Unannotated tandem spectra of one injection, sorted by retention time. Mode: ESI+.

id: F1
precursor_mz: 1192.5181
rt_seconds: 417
mz: [1176.5209, 1192.5162]
intensity: [3, 100]

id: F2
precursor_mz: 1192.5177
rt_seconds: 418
mz: [1176.5242, 1192.5175]
intensity: [3, 100]

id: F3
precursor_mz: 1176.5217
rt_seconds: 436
mz: [1148.5260, 1176.5229]
intensity: [1, 100]

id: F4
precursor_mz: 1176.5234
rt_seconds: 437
mz: [1148.5327, 1176.5215]
intensity: [1, 100]

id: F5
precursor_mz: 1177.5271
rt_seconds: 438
mz: [1148.5260, 1177.5247]
intensity: [2, 100]

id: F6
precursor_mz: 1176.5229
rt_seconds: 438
mz: [1148.5262, 1160.5265, 1176.5214]
intensity: [1, 1, 100]

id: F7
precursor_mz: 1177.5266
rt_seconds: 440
mz: [1148.5291, 1177.5248]
intensity: [2, 100]

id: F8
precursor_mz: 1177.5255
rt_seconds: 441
mz: [1148.5262, 1177.5247]
intensity: [2, 100]

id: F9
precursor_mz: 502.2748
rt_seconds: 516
mz: [70.0650, 86.0966, 88.0395, 156.1747, 235.1191, 273.2167, 429.3185, 493.7625, 502.2745]
intensity: [6, 6, 15, 20, 7, 11, 7, 14, 100]

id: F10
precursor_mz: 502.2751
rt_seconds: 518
mz: [86.0964, 88.0392, 156.1745, 235.1192, 273.2176, 493.7670, 502.2727]
intensity: [7, 16, 18, 12, 14, 13, 100]

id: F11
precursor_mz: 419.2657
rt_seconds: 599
mz: [105.0699, 121.0390, 137.0455, 139.0502, 419.2661]
intensity: [21, 4, 100, 15, 52]

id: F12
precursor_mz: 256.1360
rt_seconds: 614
mz: [105.0686, 168.0840, 199.0659, 213.0813, 256.1361]
intensity: [3, 26, 12, 7, 100]

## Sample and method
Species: Pseudoalteromonas
Instrument: impact II
Preparation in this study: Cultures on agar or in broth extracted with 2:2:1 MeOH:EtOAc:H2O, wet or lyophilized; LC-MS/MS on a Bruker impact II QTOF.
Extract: Lyophilized
Strain: DL2-H3
Medium: agar
Study: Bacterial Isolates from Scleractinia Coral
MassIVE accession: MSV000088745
